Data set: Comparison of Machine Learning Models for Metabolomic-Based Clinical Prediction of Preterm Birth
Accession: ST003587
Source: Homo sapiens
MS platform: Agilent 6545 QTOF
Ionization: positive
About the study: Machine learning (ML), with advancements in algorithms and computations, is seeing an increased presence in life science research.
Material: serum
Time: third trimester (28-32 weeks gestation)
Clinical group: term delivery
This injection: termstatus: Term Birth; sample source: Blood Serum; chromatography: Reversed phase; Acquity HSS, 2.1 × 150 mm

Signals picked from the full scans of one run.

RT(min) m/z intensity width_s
0.60 157.083 7.9e2 24
0.74 126.999 7.7e2 3
0.74 74.032 7.6e2 3
0.74 82.014 7.4e2 4
0.74 91.014 5.9e2 3
0.75 73.532 2.8e3 3
0.75 66.019 6.7e2 3
0.75 68.982 6.7e2 3
0.76 130.086 2.1e3 2
0.76 309.164 1.1e3 2
0.76 133.097 9.5e2 3
0.76 116.070 7.4e2 2
0.78 156.077 1.5e3 4
0.78 220.934 7.1e2 2
0.78 288.921 9.7e2 3
0.78 272.944 8.9e2 3
0.78 204.956 5.7e2 2
0.78 340.931 5.4e2 2
0.79 170.092 7.4e2 4
0.79 189.160 2.6e3 4
0.79 287.070 5.5e2 3
0.80 212.040 6.4e2 4
0.80 169.094 1.1e3 4
0.81 177.061 7.5e2 3
0.81 259.064 5.5e2 3
0.81 200.040 5.5e2 4
0.82 906.823 3.5e3 2
0.82 974.809 2.2e3 2
0.82 327.051 1.4e3 3
0.82 736.855 1.1e3 2
0.82 378.899 7.6e2 3
0.82 872.829 7.1e2 2
0.82 600.881 6.8e2 2
0.83 242.925 3.2e3 3
0.83 668.868 1.2e3 2
0.83 804.841 1.0e3 2
0.83 446.886 8.5e2 3
0.83 310.912 7.2e2 3
0.83 676.859 5.4e2 3
0.83 448.179 1.6e3 1
0.84 484.053 2.4e3 3
0.84 556.858 2.2e3 1
0.84 454.202 7.5e2 1
0.84 552.040 7.4e2 2
0.84 302.074 5.6e2 2
0.84 420.884 3.8e3 1
0.84 352.896 3.1e3 2
0.84 221.018 3.0e3 4
0.84 488.871 2.6e3 1
0.84 422.881 1.0e3 1
0.84 354.894 8.1e2 1
0.84 553.167 6.1e2 3
0.85 410.855 1.3e3 2
0.85 284.909 1.2e3 2
0.85 412.852 9.2e2 2
0.85 478.842 8.9e2 1
0.85 342.868 8.8e2 2
0.85 232.896 7.4e2 2
0.85 480.839 6.1e2 1
0.85 344.864 5.9e2 2
0.86 364.052 6.9e2 3
0.86 400.826 6.4e2 2
0.86 402.823 5.3e2 2
0.86 274.880 7.3e2 2
0.87 391.120 5.9e2 1
0.87 264.852 5.9e2 2
0.88 206.894 1.8e3 3
0.88 208.891 1.0e3 3
0.88 392.794 5.4e2 2
0.88 266.849 7.7e2 2
0.89 287.243 5.7e2 2
0.90 383.115 1.7e3 7
0.90 219.027 9.0e2 5
0.90 189.134 7.2e2 2
0.91 193.154 1.4e3 1
0.91 374.733 1.2e3 4
0.91 94.065 9.4e2 4
0.91 96.922 7.2e2 5
0.91 227.125 4.3e3 8
0.91 198.862 1.6e3 4
0.91 430.695 1.0e3 4
0.91 370.740 6.3e2 4
0.92 80.947 3.2e3 8
0.92 256.821 3.0e3 4
0.92 196.865 1.7e3 4
0.92 314.778 1.5e3 4
0.92 372.737 1.3e3 4
0.92 258.818 1.2e3 4
0.92 432.692 1.1e3 3
0.92 154.059 8.8e2 6
0.92 312.781 8.6e2 4
0.92 316.775 8.2e2 4
0.92 156.042 7.5e2 5
0.92 490.651 6.8e2 3
0.92 152.022 6.6e2 4
0.92 230.953 6.1e2 3
0.92 488.653 5.9e2 3
0.92 200.859 5.5e2 4
0.92 82.944 9.5e2 7
0.92 249.107 6.5e2 3
